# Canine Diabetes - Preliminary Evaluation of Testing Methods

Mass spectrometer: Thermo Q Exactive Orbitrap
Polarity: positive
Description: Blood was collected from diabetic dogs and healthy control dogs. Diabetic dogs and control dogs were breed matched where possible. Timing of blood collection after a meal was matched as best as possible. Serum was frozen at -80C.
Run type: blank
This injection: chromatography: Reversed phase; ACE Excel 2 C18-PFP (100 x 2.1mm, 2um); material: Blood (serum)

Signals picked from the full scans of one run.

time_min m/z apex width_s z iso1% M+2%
0.06 153.089 3.1e5 1 - - -
0.06 127.061 5.1e5 1 - - -
0.06 152.067 4.6e5 1 - - -
0.06 126.077 4.0e5 2 - - -
0.06 153.051 3.8e5 1 - - -
0.06 140.057 3.8e5 1 - - -
0.06 156.051 3.5e5 1 - - -
0.06 143.067 3.3e5 1 - - -
0.06 154.083 3.0e5 1 - - -
0.06 137.057 3.0e5 1 - - -
0.06 100.050 2.4e5 1 - - -
0.06 136.062 2.1e5 1 - - -
0.06 151.072 1.9e5 1 - - -
0.06 225.990 1.9e5 1 - - -
0.06 115.061 1.8e5 2 - - -
0.06 138.041 1.8e5 1 - - -
0.06 152.057 1.6e5 1 - - -
0.06 165.529 1.6e5 1 - - -
0.06 154.072 1.6e5 1 - - -
0.06 169.083 1.5e5 1 - - -
0.06 132.102 1.4e5 1 - - -
0.06 118.527 9.8e4 1 - - -
0.06 86.096 6.6e5 4 - - -
0.06 806.568 6.2e5 1 1 47 -
0.06 808.582 6.2e5 1 - - -
0.06 126.102 6.1e5 1 - - -
0.06 197.000 6.0e5 1 - - -
0.06 126.128 6.0e5 1 - - -
0.06 832.583 5.4e5 1 1 58 -
0.06 88.112 5.0e5 1 - - -
0.06 782.566 4.7e5 1 - - -
0.06 242.283 4.7e5 1 - - -
0.06 205.017 4.3e5 1 - - -
0.06 91.005 3.8e5 1 - - -
0.06 121.051 3.7e5 1 - - -
0.06 165.113 2.8e5 1 - - -
0.06 97.076 2.8e5 1 - - -
0.06 165.983 2.6e5 1 - - -
0.06 241.883 2.4e5 1 - - -
0.06 131.081 1.8e5 1 - - -
0.06 126.066 1.7e5 1 - - -
0.06 119.516 1.5e5 2 - - -
0.06 103.061 1.3e5 1 - - -
0.06 768.589 1.1e5 1 - - -
0.06 406.747 7.0e5 1 2 44 -
0.06 100.014 6.7e5 1 - - -
0.06 419.755 6.1e5 1 - - -
0.06 101.509 5.7e5 1 - - -
0.06 445.770 5.4e5 1 2 65 -
0.06 120.015 5.3e5 1 - - -
0.06 432.264 5.0e5 1 - - -
0.06 105.042 4.5e5 1 - - -
0.06 91.008 4.5e5 1 - - -
0.06 369.350 4.4e5 1 - - -
0.06 166.097 4.3e5 1 - - -
0.06 125.082 3.7e5 1 - - -
0.06 228.007 3.0e5 1 - - -
0.06 254.914 3.0e5 1 - - -
0.06 444.763 3.0e5 1 - - -
0.06 165.090 2.6e5 1 - - -
0.06 418.748 2.5e5 1 - - -
0.06 430.747 2.5e5 1 - - -
0.06 87.055 2.5e5 1 - - -
0.06 70.991 2.3e5 1 - - -
0.06 115.086 2.1e5 1 - - -
0.06 125.071 2.0e5 1 - - -
0.06 171.149 2.0e5 34 - - -
0.06 145.954 1.9e5 1 - - -
0.06 142.991 1.9e5 1 - - -
0.06 123.091 1.5e5 1 - - -
0.06 95.060 1.4e5 2 - - -
0.06 199.000 1.4e5 1 - - -
0.06 116.529 1.1e5 1 - - -
0.07 132.035 6.8e5 1 - - -
0.07 77.500 6.6e5 1 - - -
0.07 140.995 5.9e5 1 - - -
0.07 113.518 5.7e5 1 - - -
0.07 92.503 4.8e5 1 - - -
0.07 163.991 4.6e5 1 - - -
0.07 78.999 3.7e5 1 - - -
0.07 133.530 3.2e5 1 - - -
0.07 118.028 2.9e5 1 - - -
0.07 92.006 2.2e5 1 - - -
0.07 94.065 1.8e5 1 - - -
0.07 114.518 1.6e5 1 - - -
0.07 209.946 1.5e5 1 - - -
0.07 130.521 6.9e5 1 - - -
0.07 168.987 6.4e5 1 - - -
0.07 137.987 6.1e5 1 - - -
0.07 107.517 5.9e5 1 - - -
0.07 105.520 5.7e5 1 - - -
0.07 154.485 5.7e5 1 - - -
0.07 153.993 5.6e5 1 - - -
0.07 163.491 4.2e5 1 - - -
0.07 87.004 4.2e5 1 - - -
0.07 138.495 4.0e5 1 - - -
0.07 196.016 3.7e5 1 - - -
0.07 300.920 3.6e5 1 - - -
0.07 131.974 3.4e5 1 - - -
0.07 201.991 3.3e5 1 - - -
0.07 234.956 3.3e5 1 - - -
0.07 271.916 3.3e5 1 - - -
0.07 139.018 2.9e5 4 - - -
0.07 119.523 2.9e5 1 - - -
0.07 78.500 2.9e5 1 - - -
0.07 122.964 2.8e5 1 - - -
0.07 185.983 2.7e5 1 - - -
0.07 96.960 2.7e5 1 - - -
0.07 77.001 2.7e5 1 - - -
0.07 108.015 2.5e5 1 - - -
0.07 155.974 2.4e5 1 - - -
0.07 108.023 2.3e5 1 - - -
0.07 286.891 2.3e5 1 - - -
0.07 312.943 2.2e5 1 - - -
0.07 95.044 2.1e5 1 - - -
0.07 96.514 2.0e5 1 - - -
0.07 115.964 1.9e5 2 - - -
0.07 72.937 1.9e5 1 - - -
0.07 116.524 5.7e5 1 - - -
0.07 167.998 3.5e5 1 - - -
0.07 147.970 3.5e5 1 - - -
0.07 149.988 3.4e5 1 - - -
0.07 119.013 3.3e5 2 - - -
0.07 223.988 3.0e5 3 - - -
0.07 126.033 1.4e5 1 - - -
0.07 168.483 1.2e5 1 - - -
0.07 166.475 1.2e5 1 - - -
0.07 73.532 1.1e5 1 - - -
0.08 126.972 2.7e5 1 - - -
0.08 75.055 1.7e5 5 - - -
0.08 190.993 1.2e5 5 - - -
0.08 197.992 9.8e4 2 - - -
0.08 156.966 1.7e5 6 - - -
0.08 134.045 9.9e4 32 - - -
0.08 162.001 9.2e4 3 - - -
0.08 164.994 1.1e5 5 - - -
0.08 218.983 1.1e5 4 - - -
0.09 211.002 1.2e5 7 - - -
0.10 172.977 2.1e5 9 - - -
0.11 80.049 1.6e5 13 - - -
0.11 114.073 1.0e5 10 - - -
0.11 217.998 9.3e4 9 - - -
0.12 124.039 1.2e5 6 - - -
0.12 97.065 4.1e5 18 - - -
0.12 76.039 1.5e5 21 - - -
0.12 96.044 9.9e4 11 - - -
0.12 97.040 1.3e5 27 - - -
0.13 84.044 1.8e5 25 - - -
0.13 123.055 1.1e5 32 - - -
0.14 108.044 2.0e5 16 - - -
0.14 112.076 1.5e5 31 - - -
0.14 157.158 9.4e4 15 - - -
0.14 121.065 1.3e5 14 - - -
0.14 91.542 1.1e5 8 - - -
0.15 126.055 1.4e5 32 - - -
0.15 72.044 1.1e5 19 - - -
0.15 144.102 1.1e5 14 - - -
0.15 156.102 9.6e4 10 - - -
0.15 113.096 7.0e5 19 1 7 -
0.15 85.065 6.3e5 15 - - -
0.15 99.080 5.7e5 16 - - -
0.15 186.956 3.0e5 32 - - -
0.15 95.085 2.8e5 20 - - -
0.15 141.127 2.7e5 24 - - -
0.15 83.049 2.3e5 19 - - -
0.15 113.034 1.7e5 33 - - -
0.15 108.021 1.2e5 17 - - -
0.15 200.972 1.0e5 32 - - -
0.15 94.005 4.9e5 18 - - -
0.15 176.972 4.2e5 31 - - -
0.15 81.070 2.6e5 19 - - -
0.15 100.076 2.0e5 33 - - -
0.15 96.002 1.7e5 15 - - -
0.15 155.143 1.6e5 29 - - -
0.16 130.086 2.4e5 17 - - -
0.16 122.060 1.6e5 30 - - -
0.17 85.028 4.1e5 32 - - -
0.17 112.039 2.0e5 26 - - -
0.17 83.085 1.9e5 20 - - -
0.17 127.112 5.8e5 26 - - -
0.17 161.050 1.3e5 12 - - -
0.18 86.060 3.0e5 33 - - -
0.18 163.045 1.7e5 18 - - -
0.18 97.101 1.1e5 24 - - -
0.18 113.529 1.1e5 17 - - -
0.18 114.055 5.3e5 32 - - -
0.18 71.049 1.8e5 17 - - -
0.19 123.117 2.4e5 29 - - -
0.19 109.101 4.4e5 27 - - -
0.20 125.060 3.6e5 32 - - -
0.20 128.070 3.2e5 32 - - -
0.20 121.101 9.7e4 26 - - -
0.20 98.060 1.5e5 22 - - -
0.20 88.076 6.6e5 32 - - -
0.21 117.054 4.5e5 31 1 7 -
0.21 111.044 3.1e5 30 - - -
0.21 159.101 1.0e5 30 - - -
0.21 169.158 1.0e5 27 - - -
0.21 200.995 7.0e5 27 - - -
0.21 185.153 2.4e5 31 - - -
0.21 124.039 1.1e5 2 - - -
0.22 88.039 3.2e5 27 - - -
0.22 103.075 1.4e5 24 - - -
0.22 89.060 1.5e5 20 - - -
0.22 107.049 1.3e5 19 - - -
0.22 111.117 1.0e5 24 - - -
0.22 107.085 9.5e4 27 - - -
0.23 99.044 6.3e5 32 - - -
0.23 139.112 4.3e5 29 - - -
0.23 139.075 3.5e5 31 - - -
0.23 155.106 3.5e5 31 - - -
0.23 153.091 2.1e5 32 - - -
0.23 117.091 1.4e5 28 - - -
0.23 141.054 1.3e5 29 - - -
0.23 145.086 1.3e5 31 - - -
0.23 124.039 1.1e5 1 - - -
0.23 160.096 9.1e4 21 - - -
0.23 157.086 3.2e5 31 - - -
0.23 131.070 2.7e5 31 - - -
0.23 153.127 2.5e5 29 - - -
0.23 169.122 1.9e5 31 - - -
0.23 149.036 1.7e5 21 - - -
0.23 123.080 1.5e5 31 - - -
0.23 183.138 9.8e4 31 - - -
0.24 137.132 1.1e5 29 - - -
0.24 116.070 3.7e5 32 - - -
0.24 141.091 6.5e5 31 - - -
0.24 129.055 4.7e5 29 - - -
0.24 102.055 3.8e5 31 - - -
0.24 100.039 3.3e5 32 - - -
0.24 115.039 3.3e5 29 - - -
0.24 199.169 1.4e5 31 - - -
0.24 169.086 9.6e4 31 - - -
0.25 103.039 2.3e5 29 - - -
0.25 171.101 2.1e5 31 - - -
0.25 135.020 1.1e5 18 - - -
0.25 116.052 1.5e5 28 - - -
0.25 137.096 9.9e4 31 - - -
0.25 171.138 4.3e5 31 - - -
0.25 124.039 1.1e5 5 - - -
0.25 145.122 1.0e5 30 - - -
0.25 167.143 9.2e4 29 - - -
0.26 102.091 4.1e5 33 - - -
0.26 130.050 1.6e5 29 - - -
0.26 115.050 1.6e5 33 - - -
0.28 95.049 9.4e4 30 - - -
0.28 143.070 4.0e5 31 - - -
0.28 109.065 1.3e5 30 - - -
0.29 144.065 1.3e5 30 - - -
0.29 120.055 1.3e5 20 - - -
0.29 131.106 1.1e5 29 - - -
0.29 177.979 4.0e5 25 - - -
0.29 127.039 1.5e5 31 - - -
0.29 145.954 1.3e5 28 - - -
0.29 157.993 1.1e5 23 - - -
0.30 118.050 1.3e5 31 - - -
0.30 185.117 1.1e5 31 - - -
0.33 161.969 2.0e5 28 - - -
0.33 123.044 1.6e5 29 - - -
0.35 163.964 9.9e4 26 - - -
0.35 142.962 1.3e5 13 - - -
0.37 89.035 2.3e5 30 - - -
0.37 104.034 1.7e5 32 - - -
0.38 120.077 1.8e5 27 - - -
0.38 124.039 1.0e5 18 - - -
0.40 113.023 1.3e5 28 - - -
0.47 167.977 1.1e5 29 - - -
0.49 79.519 1.2e5 19 - - -
0.53 103.050 1.9e5 32 - - -
0.53 153.955 1.1e5 21 - - -
0.54 141.978 9.3e4 16 - - -
0.55 139.982 6.9e5 29 - - -
0.55 116.966 2.2e5 20 - - -
0.55 149.940 1.2e5 25 - - -
0.56 164.948 1.3e5 17 - - -
0.56 160.972 1.3e5 25 - - -
0.56 100.931 1.2e5 26 - - -
0.57 139.963 4.3e5 27 - - -
0.57 135.945 2.2e5 24 - - -
0.57 179.060 1.5e5 4 - - -
0.57 199.029 1.2e5 5 - - -
0.57 149.002 1.1e5 5 - - -
0.58 198.000 3.8e5 5 - - -
0.58 184.969 3.1e5 5 - - -
0.58 134.003 2.1e5 5 - - -
0.58 116.975 1.2e5 5 - - -
0.58 166.029 3.5e5 5 - - -
0.58 174.984 3.4e5 5 - - -
0.58 172.018 3.0e5 5 - - -
0.58 147.035 1.1e5 4 - - -
0.58 171.034 1.1e5 5 - - -
0.58 161.050 5.7e5 5 - - -
0.58 124.018 1.8e5 5 - - -
0.58 225.995 1.0e5 5 - - -
0.59 113.529 9.7e4 4 - - -
0.59 204.027 9.9e4 5 - - -
0.59 207.985 2.0e5 5 - - -
0.59 106.008 1.7e5 5 - - -
0.59 152.036 1.3e5 3 - - -
0.59 144.947 1.2e5 3 - - -
0.59 119.001 1.2e5 4 - - -
0.59 177.957 1.0e5 4 - - -
0.60 102.535 3.1e5 3 - - -
0.60 203.033 2.5e5 3 - - -
0.60 190.002 2.2e5 4 - - -
0.60 97.534 2.2e5 3 - - -
0.60 118.984 2.1e5 3 - - -
0.60 231.970 1.8e5 3 - - -
0.60 116.002 1.2e5 3 - - -
0.60 91.542 1.1e5 3 - - -
0.60 108.536 7.1e5 4 - - -
0.60 185.023 6.3e5 3 - - -
0.60 97.991 3.7e5 3 - - -
0.60 91.024 3.5e5 3 - - -
0.60 144.992 2.6e5 3 - - -
0.60 126.998 2.4e5 7 - - -
0.60 132.998 2.1e5 3 - - -
0.60 93.015 1.7e5 3 - - -
0.60 83.536 1.7e5 3 - - -
0.60 94.045 1.6e5 3 - - -
0.60 126.937 1.5e5 3 - - -
0.60 83.037 1.5e5 3 - - -
0.60 195.968 1.4e5 3 - - -
0.60 70.514 1.3e5 3 - - -
0.60 139.018 1.3e5 4 - - -
0.60 114.497 1.0e5 3 - - -
0.60 163.003 9.6e4 3 - - -
0.60 104.030 9.5e4 3 - - -
0.60 100.529 9.4e4 3 - - -
0.60 154.497 9.1e4 2 - - -
0.60 105.003 7.0e5 3 1 15 17
0.60 122.019 6.4e5 25 - - -
0.60 146.029 4.8e5 3 1 10 -
0.60 151.949 4.7e5 3 - - -
0.60 167.963 4.5e5 3 - - -
0.60 79.519 3.4e5 3 - - -
0.60 100.029 2.7e5 3 - - -
0.60 88.525 2.6e5 4 - - -
0.60 169.045 2.5e5 3 - - -
0.60 169.960 2.4e5 3 - - -
0.60 81.014 1.9e5 3 - - -
0.60 91.524 1.8e5 3 - - -
0.60 82.022 1.8e5 3 - - -
0.60 187.986 1.7e5 4 - - -
0.60 171.959 1.6e5 3 - - -
0.60 102.518 1.6e5 4 - - -
0.60 88.521 1.3e5 3 - - -
0.60 123.014 1.0e5 3 - - -
0.60 273.954 9.9e4 3 - - -
0.60 211.002 9.3e4 3 - - -
0.61 150.014 6.1e5 27 - - -
0.61 190.979 3.7e5 3 - - -
0.61 153.948 3.6e5 3 - - -
0.61 132.003 2.9e5 28 - - -
0.61 86.993 2.8e5 3 - - -
0.61 192.976 2.3e5 3 - - -
0.61 99.003 2.1e5 11 - - -
0.61 104.523 1.9e5 3 - - -
0.61 156.014 1.8e5 3 - - -
0.61 147.989 1.7e5 3 - - -
0.61 208.954 1.6e5 3 - - -
0.61 106.539 1.5e5 4 - - -
0.61 194.974 1.4e5 3 - - -
0.61 142.989 1.3e5 3 - - -
0.61 100.024 1.1e5 3 - - -
0.61 232.927 3.0e5 2 - - -
0.61 214.917 2.6e5 3 - - -
0.61 255.944 1.8e5 2 - - -
0.62 193.973 3.7e5 1 - - -
0.62 282.904 2.9e5 1 - - -
0.62 350.891 2.2e5 1 - - -
0.62 128.974 2.0e5 1 - - -
0.62 211.984 1.6e5 1 - - -
0.62 418.879 1.6e5 1 - - -
0.62 486.866 1.1e5 1 - - -
0.62 224.955 2.9e5 2 - - -
0.62 204.957 2.5e5 1 - - -
0.62 134.966 2.4e5 1 - - -
0.62 236.906 1.8e5 1 - - -
0.62 304.894 1.6e5 1 - - -
0.62 142.948 1.4e5 1 - - -
0.62 264.948 1.2e5 1 - - -
0.62 164.929 1.2e5 1 - - -
0.63 168.966 7.1e5 1 - - -
0.63 272.944 1.9e5 2 - - -
0.63 304.940 1.9e5 1 - - -
0.63 332.934 1.3e5 1 - - -
0.63 140.971 1.1e5 1 - - -
0.63 492.883 5.2e5 2 1 9 -
0.63 156.948 3.8e5 2 - - -
0.63 560.870 3.8e5 2 - - -
0.63 628.858 3.1e5 2 - - -
0.63 764.833 2.4e5 2 - - -
0.63 631.866 2.4e5 2 - - -
0.63 118.971 1.9e5 3 - - -
0.63 801.834 1.2e5 2 - - -
0.63 340.931 9.6e4 2 - - -
0.63 696.844 2.7e5 2 - - -
0.63 665.860 2.3e5 2 - - -
0.63 699.853 2.2e5 2 - - -
